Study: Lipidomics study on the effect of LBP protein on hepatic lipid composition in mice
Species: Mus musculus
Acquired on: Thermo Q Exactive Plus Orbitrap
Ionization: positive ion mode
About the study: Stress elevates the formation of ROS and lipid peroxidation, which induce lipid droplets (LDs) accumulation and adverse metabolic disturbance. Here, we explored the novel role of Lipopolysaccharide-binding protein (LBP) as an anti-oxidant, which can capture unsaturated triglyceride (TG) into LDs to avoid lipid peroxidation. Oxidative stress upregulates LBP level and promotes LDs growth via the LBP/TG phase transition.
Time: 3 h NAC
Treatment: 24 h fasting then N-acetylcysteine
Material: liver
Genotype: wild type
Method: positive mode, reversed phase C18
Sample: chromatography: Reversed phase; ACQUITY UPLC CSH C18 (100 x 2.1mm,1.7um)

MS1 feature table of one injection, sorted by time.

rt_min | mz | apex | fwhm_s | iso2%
5.92 | 903.7398 | 6.7e5 | 14 | -
5.92 | 566.3201 | 5.9e5 | 9 | -
5.92 | 526.2916 | 4.8e5 | 14 | -
5.92 | 772.4866 | 4.6e5 | 7 | -
5.92 | 895.7103 | 4.6e5 | 18 | -
5.92 | 932.6224 | 4.4e5 | 5 | -
5.92 | 927.7389 | 3.7e5 | 15 | -
5.92 | 469.5080 | 3.7e5 | 7 | -
5.94 | 844.5463 | 1.6e6 | 12 | -
5.94 | 794.5290 | 9.0e5 | 7 | -
5.94 | 643.4534 | 8.6e5 | 7 | -
5.94 | 870.5610 | 6.6e5 | 8 | -
5.94 | 937.5786 | 4.1e5 | 7 | -
5.94 | 925.7223 | 3.7e5 | 12 | -
5.97 | 955.5671 | 7.1e6 | 7 | 24
5.97 | 962.6657 | 6.0e6 | 7 | 20
5.97 | 961.6487 | 4.5e6 | 7 | -
5.97 | 976.6629 | 1.3e6 | 7 | 21
5.97 | 297.2779 | 1.2e6 | 7 | -
5.97 | 772.5468 | 6.5e5 | 14 | -
5.99 | 836.5415 | 5.0e6 | 8 | 20
5.99 | 337.2726 | 1.4e6 | 8 | -
5.99 | 451.3670 | 1.3e6 | 7 | -
5.99 | 385.2724 | 1.0e6 | 14 | -
5.99 | 819.5146 | 1.0e6 | 6 | -
5.99 | 975.6647 | 9.9e5 | 8 | -
5.99 | 864.5722 | 4.1e5 | 15 | -
6.01 | 841.4966 | 4.2e5 | 10 | -
6.01 | 647.4272 | 3.8e5 | 7 | -
6.01 | 800.5198 | 3.7e5 | 7 | -
6.03 | 826.5363 | 5.2e5 | 9 | -
6.03 | 573.4110 | 4.4e5 | 8 | -
6.15 | 340.3564 | 7.5e5 | 8 | -
6.26 | 698.4985 | 2.8e6 | 6 | 11
6.26 | 670.4671 | 1.8e6 | 6 | 12
6.26 | 754.5605 | 1.1e6 | 6 | -
6.26 | 740.5453 | 1.0e6 | 6 | 13
6.26 | 812.5417 | 7.8e5 | 7 | 16
6.26 | 726.5323 | 4.6e5 | 6 | -
6.38 | 618.4639 | 4.7e5 | 7 | -
6.43 | 788.5425 | 1.5e6 | 7 | -
6.43 | 337.2727 | 9.3e5 | 8 | -
6.43 | 771.5152 | 5.1e5 | 7 | -
6.43 | 536.5027 | 4.4e5 | 7 | -
6.47 | 802.5361 | 6.7e6 | 8 | 15
6.47 | 824.5177 | 6.2e5 | 8 | 15
6.47 | 476.2968 | 5.4e5 | 7 | -
6.50 | 852.5518 | 2.5e6 | 8 | 19
6.50 | 595.4106 | 7.3e5 | 8 | 8
6.52 | 621.4267 | 6.0e5 | 8 | -
6.57 | 778.5366 | 1.1e6 | 8 | -
6.57 | 752.5210 | 9.3e5 | 11 | 10
6.57 | 599.4265 | 7.8e5 | 7 | -
6.57 | 600.5555 | 4.5e5 | 8 | -
6.66 | 701.4775 | 6.2e5 | 7 | -
6.66 | 491.3988 | 4.5e5 | 6 | -
6.70 | 850.5341 | 2.6e6 | 7 | -
6.70 | 836.5413 | 1.8e6 | 7 | -
6.70 | 900.5573 | 1.4e6 | 8 | 18
6.70 | 623.5029 | 6.2e5 | 7 | -
6.70 | 767.5552 | 5.2e5 | 6 | 28
6.70 | 883.5303 | 4.6e5 | 7 | -
6.70 | 647.5027 | 4.6e5 | 7 | -
6.70 | 866.5083 | 4.1e5 | 6 | 24
6.70 | 832.5110 | 3.7e5 | 27 | -
6.73 | 726.5290 | 6.7e6 | 6 | -
6.73 | 653.4401 | 5.3e6 | 6 | 11
6.73 | 711.4929 | 3.8e6 | 8 | 8
6.73 | 697.4776 | 3.8e6 | 7 | -
6.73 | 556.5285 | 2.3e6 | 7 | 7
6.73 | 675.4221 | 1.4e6 | 8 | 15
6.73 | 691.3963 | 1.1e6 | 7 | 16
6.73 | 632.4794 | 8.2e5 | 7 | -
6.73 | 763.5241 | 5.0e5 | 7 | -
6.77 | 760.4894 | 7.1e5 | 7 | -
6.77 | 810.5050 | 6.1e5 | 7 | -
6.77 | 512.4663 | 3.6e5 | 10 | -
6.79 | 778.5363 | 3.4e6 | 10 | -
6.84 | 838.5568 | 1.5e6 | 8 | -
6.84 | 728.5210 | 1.4e6 | 22 | 13
6.84 | 469.3278 | 1.0e6 | 18 | 7
6.84 | 447.3457 | 9.2e5 | 33 | -
6.84 | 798.5623 | 6.5e5 | 14 | -
6.84 | 339.2884 | 4.7e5 | 12 | -
6.86 | 876.5575 | 9.6e5 | 7 | -
6.86 | 492.4035 | 9.3e5 | 26 | -
6.86 | 599.5029 | 4.8e5 | 7 | -
6.89 | 822.5635 | 7.5e5 | 14 | -
6.89 | 820.5465 | 3.8e5 | 11 | -
6.93 | 608.4641 | 1.6e6 | 8 | 8
6.93 | 826.5906 | 3.8e5 | 8 | -
6.95 | 916.5223 | 2.0e6 | 7 | 28
6.95 | 968.5358 | 9.8e5 | 7 | -
6.95 | 219.6451 | 7.5e5 | 7 | -
6.95 | 936.6184 | 7.2e5 | 7 | -
6.95 | 219.8959 | 4.0e5 | 8 | -
6.98 | 816.5517 | 2.5e6 | 7 | 17
6.98 | 219.6382 | 9.7e5 | 7 | -
6.98 | 812.5428 | 5.6e5 | 8 | -
6.98 | 219.8890 | 5.6e5 | 7 | -
6.98 | 922.6043 | 5.1e5 | 5 | -
7.00 | 786.5048 | 8.3e6 | 7 | 15
7.00 | 776.5183 | 2.3e6 | 7 | -
7.00 | 442.3528 | 1.1e6 | 7 | -
7.00 | 842.5074 | 5.5e5 | 8 | -
7.00 | 802.5932 | 4.9e5 | 7 | -
7.00 | 808.4821 | 4.9e5 | 5 | -
7.00 | 844.5065 | 3.8e5 | 8 | -
7.02 | 854.5671 | 3.7e6 | 7 | 16
7.02 | 429.3714 | 9.5e5 | 7 | -
7.04 | 448.3898 | 5.1e5 | 5 | -
7.04 | 462.3718 | 4.6e5 | 7 | -
7.07 | 578.5099 | 6.3e5 | 7 | -
7.07 | 927.8167 | 5.6e5 | 89 | -
7.09 | 556.5283 | 9.7e6 | 8 | 7
7.09 | 614.4997 | 4.6e5 | 6 | -
7.11 | 541.5652 | 3.7e6 | 8 | 7
7.11 | 772.5481 | 2.4e6 | 7 | 14
7.11 | 814.5576 | 8.1e5 | 8 | -
7.11 | 868.5040 | 6.4e5 | 5 | -
7.11 | 794.5309 | 4.8e5 | 7 | -
7.11 | 697.5245 | 3.7e5 | 8 | -
7.11 | 836.5866 | 3.7e5 | 5 | -
7.14 | 800.5176 | 6.8e6 | 8 | -
7.14 | 675.5425 | 2.1e6 | 8 | 14
7.14 | 816.4907 | 1.1e6 | 8 | -
7.16 | 771.5155 | 1.7e6 | 8 | -
7.16 | 793.4960 | 1.1e6 | 7 | -
7.18 | 788.5418 | 7.5e6 | 8 | 15
7.18 | 599.5023 | 3.8e6 | 8 | 10
7.18 | 901.5592 | 2.7e6 | 8 | -
7.18 | 623.5025 | 2.1e6 | 8 | 15
7.18 | 883.5305 | 1.2e6 | 8 | -
7.18 | 812.5566 | 7.7e5 | 7 | -
7.18 | 905.5123 | 5.2e5 | 7 | -
7.18 | 815.4786 | 3.6e5 | 5 | -
7.20 | 902.8138 | 2.5e6 | 148 | -
7.20 | 818.5073 | 1.5e6 | 5 | -
7.20 | 901.8014 | 1.4e6 | 103 | -
7.20 | 904.8279 | 1.3e6 | 100 | 30
7.20 | 928.8291 | 8.9e5 | 81 | -
7.20 | 926.8135 | 8.4e5 | 80 | -
7.20 | 822.5624 | 8.0e5 | 9 | -
7.20 | 870.5199 | 6.0e5 | 4 | -
7.20 | 810.5988 | 6.0e5 | 16 | -
7.20 | 838.6006 | 4.7e5 | 5 | -
7.20 | 716.5205 | 4.2e5 | 9 | -
7.20 | 839.6012 | 4.0e5 | 5 | -
7.23 | 678.5060 | 2.2e6 | 8 | 13
7.23 | 848.7676 | 1.5e6 | 25 | -
7.23 | 758.5673 | 1.2e6 | 13 | -
7.23 | 896.7673 | 9.6e5 | 20 | -
7.23 | 752.5205 | 7.5e5 | 7 | -
7.23 | 798.5624 | 7.5e5 | 9 | -
7.23 | 760.5797 | 6.2e5 | 12 | -
7.23 | 640.5151 | 6.1e5 | 11 | -
7.23 | 786.5971 | 5.9e5 | 5 | -
7.23 | 950.8132 | 5.7e5 | 85 | -
7.23 | 948.7977 | 5.6e5 | 100 | -
7.23 | 920.7662 | 5.6e5 | 20 | -
7.23 | 851.7859 | 4.5e5 | 12 | -
7.23 | 946.7782 | 3.6e5 | 7 | -
7.25 | 858.5018 | 1.2e6 | 5 | -
7.25 | 766.5361 | 7.7e5 | 8 | -
7.25 | 462.1453 | 6.9e5 | 9 | -
7.25 | 1634.1097 | 5.5e5 | 5 | -
7.25 | 913.6201 | 4.8e5 | 6 | -
7.25 | 852.0432 | 4.0e5 | 5 | -
7.27 | 213.6383 | 2.9e6 | 6 | -
7.27 | 804.6205 | 2.6e6 | 11 | -
7.27 | 892.5222 | 2.2e6 | 8 | -
7.27 | 1658.1116 | 1.8e6 | 7 | -
7.27 | 339.2882 | 1.8e6 | 8 | -
7.27 | 337.2725 | 1.7e6 | 9 | -
7.27 | 213.8891 | 1.6e6 | 6 | -
7.27 | 213.6449 | 1.6e6 | 8 | -
7.27 | 1708.1249 | 9.9e5 | 5 | -
7.27 | 884.5398 | 9.7e5 | 19 | -
7.27 | 804.6646 | 9.3e5 | 13 | -
7.27 | 944.5351 | 9.0e5 | 6 | -
7.27 | 213.8956 | 8.3e5 | 7 | -
7.27 | 774.5025 | 7.9e5 | 7 | -
7.27 | 848.5841 | 7.1e5 | 16 | -
7.27 | 1640.0614 | 5.9e5 | 8 | -
7.27 | 870.7511 | 4.9e5 | 20 | -
7.27 | 1642.0725 | 4.3e5 | 5 | -
7.27 | 912.6185 | 3.7e5 | 8 | -
7.29 | 790.5583 | 4.4e6 | 5 | -
7.29 | 926.5726 | 3.0e6 | 7 | 22
7.29 | 773.5297 | 1.6e6 | 7 | -
7.29 | 649.5180 | 1.4e6 | 7 | -
7.29 | 793.5553 | 1.4e6 | 8 | -
7.29 | 909.5460 | 9.4e5 | 5 | -
7.29 | 879.8155 | 4.1e5 | 41 | -
7.31 | 762.5041 | 2.9e6 | 7 | 25
7.31 | 723.5396 | 2.1e6 | 7 | -
7.31 | 812.5187 | 1.8e6 | 7 | -
7.31 | 826.5858 | 4.6e5 | 11 | -
7.34 | 596.4883 | 5.3e5 | 5 | -
7.34 | 824.5790 | 4.8e5 | 17 | -
7.34 | 827.0340 | 4.3e5 | 8 | -
7.36 | 842.5078 | 3.1e6 | 13 | 20
7.36 | 201.1346 | 3.0e6 | 12 | -
7.36 | 1608.0962 | 2.3e6 | 9 | -
7.36 | 201.1406 | 2.0e6 | 12 | -
7.36 | 201.3854 | 1.6e6 | 12 | -
7.36 | 808.5632 | 1.5e6 | 11 | -
7.36 | 742.5371 | 1.3e6 | 11 | -
7.36 | 201.3914 | 1.0e6 | 12 | -
7.36 | 1316.0457 | 9.8e5 | 7 | -
7.36 | 383.3295 | 5.8e5 | 51 | -
7.36 | 1630.0776 | 5.3e5 | 9 | -
7.36 | 705.5549 | 5.2e5 | 5 | -
7.36 | 904.5725 | 5.0e5 | 5 | -
7.36 | 206.6304 | 3.7e5 | 8 | -
7.38 | 894.5207 | 1.7e6 | 12 | -
7.38 | 862.6043 | 6.2e5 | 13 | -
7.38 | 251.1999 | 4.9e5 | 114 | -
7.38 | 534.4838 | 4.2e5 | 7 | -
7.38 | 295.2257 | 3.7e5 | 7 | -
7.40 | 728.5206 | 6.6e6 | 8 | -
7.42 | 776.5184 | 2.4e6 | 5 | -
7.45 | 704.5206 | 5.9e6 | 11 | -
7.45 | 812.5429 | 4.0e6 | 5 | -
7.45 | 736.4903 | 2.8e6 | 7 | -
7.45 | 818.5667 | 1.3e6 | 5 | -
7.47 | 768.5497 | 3.4e6 | 10 | -
7.47 | 808.5096 | 3.2e6 | 32 | -
7.47 | 868.5222 | 2.8e6 | 20 | -
7.47 | 623.5032 | 2.2e6 | 9 | -
7.49 | 1689.0901 | 5.8e6 | 5 | 69
7.49 | 1634.1131 | 3.4e6 | 14 | -
7.49 | 950.5752 | 2.2e6 | 6 | -
7.49 | 831.1358 | 2.2e6 | 7 | -
7.49 | 738.5067 | 2.1e6 | 6 | -
7.51 | 207.8955 | 9.3e6 | 8 | -
7.51 | 1138.7489 | 1.9e6 | 5 | -
7.51 | 1682.1090 | 1.8e6 | 7 | -
7.51 | 208.3912 | 9.7e5 | 6 | -
7.53 | 301.2234 | 2.6e6 | 10 | -
7.53 | 809.5149 | 1.6e6 | 20 | -
7.55 | 1642.0830 | 4.7e6 | 3 | -
7.57 | 301.2305 | 6.4e6 | 9 | -
7.57 | 1610.1135 | 4.4e6 | 9 | -
7.57 | 1592.0635 | 3.9e6 | 5 | 58
7.57 | 774.5623 | 3.6e6 | 6 | -
7.57 | 1715.1068 | 2.0e6 | 6 | -
7.59 | 920.5654 | 3.6e6 | 5 | -
7.59 | 742.5370 | 1.7e6 | 6 | -
7.59 | 930.6024 | 1.3e6 | 6 | -
7.61 | 1560.0938 | 2.6e6 | 7 | 53
7.61 | 834.5283 | 2.5e6 | 17 | -
7.61 | 907.5279 | 1.6e6 | 6 | -
7.61 | 201.1404 | 7.7e5 | 8 | -
7.63 | 835.5302 | 8.1e6 | 6 | 15
7.63 | 752.5190 | 3.6e6 | 9 | -
7.63 | 928.5879 | 1.6e6 | 12 | -
7.63 | 201.1350 | 1.1e6 | 8 | -
7.63 | 922.7806 | 7.8e5 | 6 | -
7.63 | 826.5950 | 5.8e5 | 8 | -
7.65 | 838.5350 | 9.1e6 | 8 | 18
7.65 | 826.5348 | 2.5e6 | 8 | -
7.65 | 869.5266 | 1.3e6 | 9 | -
7.65 | 651.5350 | 1.0e6 | 9 | -
7.67 | 850.7825 | 8.0e5 | 10 | -
7.67 | 818.5077 | 7.9e5 | 5 | -
7.67 | 904.8284 | 7.8e5 | 9 | -
7.67 | 394.4032 | 6.6e5 | 5 | -
7.70 | 802.5339 | 5.4e6 | 8 | -
7.70 | 705.5250 | 1.1e6 | 8 | -
7.70 | 313.2727 | 5.8e5 | 9 | -
7.70 | 923.7869 | 4.8e5 | 8 | -
7.72 | 814.5331 | 8.9e6 | 5 | -
7.72 | 906.5986 | 5.5e6 | 6 | 18
7.72 | 816.5480 | 3.1e6 | 6 | -
7.72 | 1208.7969 | 8.2e5 | 5 | -
7.72 | 928.8277 | 6.2e5 | 6 | -
7.74 | 876.7973 | 2.3e6 | 41 | -
7.74 | 902.8143 | 1.5e6 | 21 | -
7.74 | 663.4528 | 8.7e5 | 23 | -
7.74 | 924.7960 | 8.4e5 | 5 | -
7.74 | 771.5162 | 7.9e5 | 9 | -
7.74 | 899.7862 | 7.7e5 | 6 | -
7.74 | 884.5354 | 7.6e5 | 5 | -
7.74 | 849.7722 | 6.5e5 | 10 | -
7.76 | 778.5346 | 7.6e6 | 5 | -
7.76 | 861.5464 | 6.4e6 | 6 | -
7.76 | 872.7670 | 2.3e6 | 56 | -
7.76 | 1512.0955 | 2.2e6 | 11 | -
7.76 | 784.5112 | 1.8e6 | 17 | -
7.76 | 1548.0979 | 1.2e6 | 9 | -
7.78 | 721.5838 | 2.7e6 | 6 | -
7.78 | 1618.0752 | 1.8e6 | 9 | -
7.78 | 764.5558 | 1.5e6 | 5 | -
7.80 | 1544.0655 | 5.4e6 | 10 | 68
7.80 | 810.4993 | 4.6e6 | 9 | -
7.80 | 1636.1272 | 2.5e6 | 10 | -
7.80 | 1644.0931 | 2.0e6 | 6 | -
7.80 | 1536.0970 | 1.9e6 | 11 | -
7.80 | 1210.8099 | 1.9e6 | 6 | -
7.80 | 848.7672 | 1.2e6 | 23 | -
7.80 | 214.1426 | 1.0e6 | 6 | -
7.80 | 878.8104 | 7.7e5 | 19 | -
7.82 | 201.6446 | 9.1e6 | 7 | -
7.82 | 647.5027 | 7.8e6 | 7 | -
7.82 | 201.8893 | 6.7e6 | 9 | -
7.82 | 201.8954 | 4.8e6 | 6 | -
7.82 | 1662.1410 | 2.9e6 | 9 | 77
7.82 | 301.2236 | 2.8e6 | 22 | -
7.82 | 1518.0490 | 1.3e6 | 9 | -
7.82 | 692.5220 | 1.2e6 | 9 | -
7.82 | 889.6395 | 1.1e6 | 7 | -
7.84 | 1562.1126 | 8.0e6 | 10 | 49
7.84 | 1586.1131 | 3.7e6 | 9 | -
7.84 | 1568.0626 | 2.9e6 | 7 | -
7.84 | 844.5215 | 1.2e6 | 11 | -
7.84 | 1617.0693 | 8.7e5 | 10 | -
7.86 | 828.5490 | 9.4e6 | 15 | -
7.86 | 1620.0931 | 2.1e6 | 10 | 66
7.86 | 760.5647 | 1.3e6 | 15 | -
7.86 | 1607.0833 | 9.8e5 | 5 | -
7.88 | 1638.1410 | 3.1e6 | 9 | -
7.88 | 756.6321 | 2.9e6 | 15 | -
7.88 | 208.1425 | 2.6e6 | 6 | -
7.88 | 873.7712 | 1.4e6 | 38 | -
7.88 | 1624.1214 | 1.4e6 | 6 | -
7.88 | 208.3935 | 1.2e6 | 6 | -
7.88 | 208.1485 | 1.2e6 | 7 | -
7.88 | 896.7666 | 8.4e5 | 25 | -
7.88 | 1574.1066 | 7.4e5 | 14 | -
7.91 | 854.5643 | 5.6e6 | 7 | -
7.91 | 756.4714 | 1.8e6 | 7 | -
7.91 | 840.5479 | 1.7e6 | 6 | -
7.92 | 778.5341 | 7.0e6 | 8 | -
7.92 | 1535.0293 | 1.1e6 | 5 | -
7.92 | 738.5418 | 7.5e5 | 5 | -
7.94 | 747.5157 | 9.2e6 | 7 | 10
7.94 | 681.4710 | 5.0e6 | 6 | -
7.94 | 754.5632 | 3.1e6 | 5 | -
7.94 | 769.4978 | 1.8e6 | 6 | -
7.94 | 794.5082 | 9.5e5 | 5 | -
7.94 | 313.2727 | 6.7e5 | 17 | -
7.96 | 584.5605 | 2.2e6 | 7 | -
7.96 | 720.4956 | 1.4e6 | 6 | -
7.96 | 274.2732 | 9.2e5 | 40 | -
7.96 | 850.7816 | 8.6e5 | 8 | -
7.96 | 282.2782 | 6.2e5 | 33 | -
7.98 | 1588.1260 | 6.2e6 | 7 | 57
7.98 | 718.5375 | 4.1e6 | 14 | -
7.98 | 1529.0767 | 1.9e6 | 6 | -
7.98 | 822.5986 | 1.5e6 | 5 | -
7.98 | 850.5951 | 8.8e5 | 13 | -
7.98 | 688.4904 | 8.7e5 | 5 | -
8.00 | 1538.1132 | 6.7e6 | 7 | 52
8.00 | 1570.0786 | 3.6e6 | 7 | 48
8.00 | 864.5523 | 1.6e6 | 6 | -
8.00 | 810.5977 | 1.4e6 | 9 | -
8.00 | 1601.1289 | 9.4e5 | 8 | -
8.00 | 837.5451 | 5.4e5 | 16 | -
8.02 | 790.5620 | 6.2e6 | 8 | -
8.02 | 838.5350 | 5.0e6 | 7 | -
8.02 | 783.6387 | 4.5e6 | 6 | -
8.02 | 1587.1152 | 3.4e6 | 7 | -
8.02 | 783.4613 | 2.4e6 | 6 | -
8.02 | 783.6792 | 1.5e6 | 7 | -
8.02 | 826.5992 | 1.1e6 | 11 | -
8.02 | 1575.1120 | 7.6e5 | 9 | -
8.02 | 383.3297 | 6.9e5 | 20 | -
8.04 | 750.5051 | 6.7e6 | 7 | 22
8.04 | 890.5725 | 6.5e6 | 6 | -
8.04 | 1550.1117 | 3.1e6 | 5 | -
8.04 | 873.5452 | 1.9e6 | 6 | -
8.04 | 773.5314 | 1.5e6 | 9 | -
8.04 | 1195.8320 | 1.4e6 | 6 | -
8.04 | 1576.1165 | 1.2e6 | 8 | -
8.04 | 269.2101 | 6.3e5 | 20 | -
8.06 | 904.5890 | 5.6e6 | 7 | -
8.06 | 613.5179 | 3.3e6 | 7 | -
8.06 | 627.5338 | 2.9e6 | 7 | -
8.06 | 820.5235 | 2.7e6 | 15 | 36
8.06 | 844.5820 | 1.9e6 | 16 | -
8.06 | 760.5808 | 8.8e5 | 6 | -
8.08 | 788.5571 | 2.8e6 | 8 | -
8.08 | 719.5387 | 1.6e6 | 7 | -
8.08 | 887.5628 | 1.1e6 | 8 | -
8.10 | 714.5063 | 6.0e6 | 10 | 15
8.10 | 1238.8419 | 3.6e6 | 5 | 35
8.12 | 854.5653 | 2.9e6 | 11 | -
8.12 | 1547.0849 | 2.6e6 | 6 | 18
8.12 | 339.2885 | 2.1e6 | 6 | -
8.12 | 662.4497 | 1.6e6 | 5 | -
8.12 | 663.4526 | 1.5e6 | 9 | -
8.12 | 1596.0970 | 1.5e6 | 8 | -
8.12 | 1579.0530 | 1.1e6 | 5 | -
8.12 | 848.7680 | 1.0e6 | 10 | -
8.12 | 740.5574 | 9.9e5 | 7 | -
8.12 | 775.5475 | 8.0e5 | 4 | -
8.12 | 916.5884 | 7.9e5 | 5 | -
8.12 | 754.5338 | 5.2e5 | 9 | -
8.12 | 897.7699 | 4.1e5 | 5 | -
